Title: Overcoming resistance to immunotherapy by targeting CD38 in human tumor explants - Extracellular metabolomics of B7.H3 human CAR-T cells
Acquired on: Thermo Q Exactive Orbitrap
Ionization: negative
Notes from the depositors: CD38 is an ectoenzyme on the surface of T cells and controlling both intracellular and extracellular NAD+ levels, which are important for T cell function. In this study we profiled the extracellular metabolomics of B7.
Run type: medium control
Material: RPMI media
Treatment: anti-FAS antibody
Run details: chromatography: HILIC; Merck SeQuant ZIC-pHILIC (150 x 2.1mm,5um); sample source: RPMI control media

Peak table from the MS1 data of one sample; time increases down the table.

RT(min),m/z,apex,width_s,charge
4.48,188.062,5.6e5,51,-
4.48,370.868,5.0e5,12,-
4.48,292.891,4.6e5,13,-
4.48,310.902,3.8e5,13,-
4.50,132.012,3.9e5,28,-
4.50,289.111,3.5e5,16,-
4.50,164.035,2.7e5,20,-
4.52,144.103,6.0e5,21,-
4.54,725.195,4.5e5,45,-
4.54,128.054,2.9e5,29,-
4.56,543.109,1.4e6,15,1
4.56,211.024,6.8e5,11,-
4.56,307.135,5.3e5,52,-
4.56,118.038,4.6e5,39,-
4.58,228.136,3.9e5,39,-
4.58,112.055,2.6e5,7,-
4.58,139.003,2.3e5,31,-
4.60,232.924,1.5e6,3,-
4.60,236.092,1.1e6,32,1
4.60,154.947,9.3e5,5,-
4.60,202.072,4.3e5,45,-
4.60,219.051,3.9e5,29,-
4.60,220.107,2.9e5,30,-
4.60,307.140,2.4e5,21,-
4.62,115.070,1.1e6,15,-
4.62,177.040,6.0e5,33,-
4.62,315.035,5.5e5,20,-
4.62,389.058,4.0e5,56,-
4.64,169.014,5.9e5,28,-
4.64,269.030,5.4e5,25,-
4.64,113.048,4.9e5,14,-
4.64,183.029,4.0e5,32,-
4.64,443.063,3.9e5,14,-
4.64,225.040,3.1e5,33,-
4.64,199.072,3.0e5,21,-
4.64,164.058,2.4e5,23,-
4.66,391.014,4.6e5,21,-
4.66,309.022,4.5e5,16,-
4.66,240.051,3.0e5,32,-
4.68,145.014,1.1e6,18,-
4.68,157.087,5.0e5,33,-
4.68,333.063,3.7e5,16,-
4.68,319.029,2.4e5,37,-
4.68,678.236,2.4e5,28,1
4.69,243.050,2.2e6,26,-
4.69,85.029,1.2e6,18,-
4.69,641.155,8.0e5,26,1
4.69,151.003,7.6e5,24,-
4.69,210.040,7.0e5,20,-
4.69,510.081,3.3e5,20,-
4.69,153.030,2.7e5,34,-
4.69,114.056,2.6e5,38,-
4.69,71.019,2.5e5,26,-
4.71,122.036,3.5e5,17,-
4.71,305.096,2.9e5,28,-
4.71,433.062,2.8e5,25,-
4.71,174.056,2.7e5,23,-
4.71,506.151,2.5e5,18,-
4.73,399.023,1.0e6,14,-
4.73,477.051,6.2e5,20,1
4.73,235.072,2.6e5,18,-
4.75,509.077,1.3e6,21,-
4.75,221.066,1.2e6,36,-
4.75,115.003,1.1e6,28,-
4.75,99.008,7.2e5,18,-
4.75,176.028,7.1e5,24,-
4.75,463.084,6.8e5,18,-
4.75,499.138,5.3e5,17,-
4.75,103.999,4.2e5,133,-
4.75,628.183,4.1e5,22,-
4.75,175.061,2.8e5,47,-
4.75,183.006,2.7e5,15,-
4.77,117.019,1.2e6,32,-
4.77,189.004,9.6e5,39,-
4.77,227.019,9.1e5,26,-
4.77,117.055,8.2e5,36,-
4.77,141.019,4.8e5,44,-
4.77,146.082,3.5e5,31,-
4.77,76.779,3.3e5,54,-
4.77,214.087,2.7e5,15,-
4.77,374.126,2.5e5,10,-
4.79,221.030,9.4e5,32,-
4.79,573.139,9.2e5,20,-
4.79,258.076,6.9e5,22,-
4.79,312.108,4.6e5,11,-
4.79,150.056,4.5e5,31,-
4.79,155.002,3.5e5,16,-
4.79,218.054,3.3e5,23,-
4.79,138.075,2.5e5,52,-
4.81,101.024,1.3e6,25,-
4.81,307.126,1.1e6,49,-
4.81,164.077,1.1e6,17,-
4.83,541.112,9.7e5,25,-
4.83,322.077,7.6e5,37,-
4.83,171.030,6.7e5,36,-
4.83,195.049,4.4e5,25,-
4.83,164.127,4.2e5,8,-
4.83,706.214,3.9e5,24,-
4.83,244.099,3.9e5,36,-
4.83,164.083,3.9e5,16,-
4.83,125.024,3.7e5,38,-
4.83,455.071,3.5e5,21,-
4.83,571.215,3.3e5,22,-
4.83,307.253,2.6e5,22,-
4.83,281.098,2.6e5,21,-
4.83,110.036,2.4e5,60,-
4.85,164.064,1.6e6,10,-
4.85,244.083,4.5e5,40,-
4.85,161.009,3.7e5,23,-
4.85,244.054,2.6e5,24,-
4.85,96.985,2.4e5,48,-
4.87,352.105,1.4e6,52,-
4.87,192.048,6.8e5,28,-
4.87,153.019,4.6e5,18,-
4.87,312.094,3.9e5,30,-
4.87,149.994,3.1e5,233,-
4.87,350.036,2.9e5,25,-
4.87,154.062,2.4e5,43,-
4.89,595.171,1.8e6,15,-
4.89,173.095,1.8e6,16,-
4.89,307.093,1.3e6,55,-
4.89,307.097,1.1e6,52,-
4.89,204.064,1.0e6,15,-
4.89,570.213,9.5e5,37,-
4.89,165.069,9.1e5,15,-
4.89,408.141,5.7e5,13,-
4.89,253.075,4.8e5,24,-
4.89,96.969,4.2e5,38,-
4.89,659.222,4.2e5,23,-
4.89,323.139,3.6e5,22,-
4.89,525.066,3.6e5,46,-
4.89,574.142,2.8e5,34,-
4.89,190.087,2.5e5,28,-
4.91,454.065,1.6e6,18,-
4.91,546.154,7.6e5,17,1
4.91,273.072,7.4e5,66,-
4.91,410.087,6.1e5,16,-
4.91,519.129,5.6e5,22,-
4.91,233.092,5.4e5,51,-
4.91,228.051,5.3e5,55,-
4.91,265.043,5.2e5,15,-
4.91,745.224,4.3e5,17,-
4.91,217.035,4.2e5,49,-
4.91,201.040,4.1e5,57,-
4.91,306.057,3.9e5,14,-
4.91,231.141,3.3e5,48,-
4.91,78.137,2.9e5,23,-
4.91,248.054,2.3e5,11,-
4.91,218.117,2.3e5,15,-
4.92,156.075,6.4e5,15,-
4.92,164.062,5.3e5,14,-
4.92,164.128,3.6e5,9,-
4.92,414.097,3.2e5,14,-
4.92,118.066,2.5e5,17,-
4.92,164.094,2.4e5,15,-
4.94,393.112,1.8e6,25,1
4.94,164.079,1.5e6,17,-
4.94,199.024,8.8e5,106,-
4.94,258.007,5.7e5,16,-
4.94,197.076,5.7e5,37,-
4.94,451.026,5.1e5,15,-
4.94,596.174,5.1e5,15,-
4.94,124.040,4.0e5,155,-
4.94,190.018,3.6e5,36,-
4.94,244.118,3.5e5,47,-
4.94,279.038,2.7e5,13,-
4.94,126.056,2.7e5,26,-
4.94,520.122,2.5e5,11,-
4.94,196.052,2.4e5,29,-
4.94,158.046,2.3e5,8,-
4.94,281.150,2.3e5,124,-
4.96,518.126,2.2e6,21,-
4.96,258.061,1.8e6,31,1
4.96,265.074,9.3e5,29,-
4.96,274.127,7.5e5,57,-
4.96,271.045,2.6e5,36,-
4.96,307.256,2.5e5,10,-
4.98,245.077,1.5e6,17,1
4.98,173.009,9.0e5,24,-
4.98,266.118,8.1e5,20,-
4.98,197.009,7.3e5,23,-
4.98,158.061,3.7e5,52,-
4.98,173.957,3.4e5,11,-
4.98,292.891,2.7e5,13,-
4.98,254.078,2.4e5,31,-
5.00,323.106,8.6e5,47,-
5.00,192.066,6.1e5,29,-
5.00,88.040,3.2e5,68,-
5.00,525.117,2.8e5,25,-
5.00,172.098,2.7e5,59,-
5.02,176.071,8.9e5,91,-
5.02,162.056,4.3e5,55,-
5.02,187.108,3.5e5,46,-
5.04,142.051,1.3e6,52,-
5.04,232.924,7.8e5,9,-
5.04,169.061,6.5e5,40,-
5.04,208.061,4.1e5,37,-
5.04,277.056,3.5e5,39,-
5.04,317.051,3.5e5,28,-
5.04,310.902,2.4e5,8,-
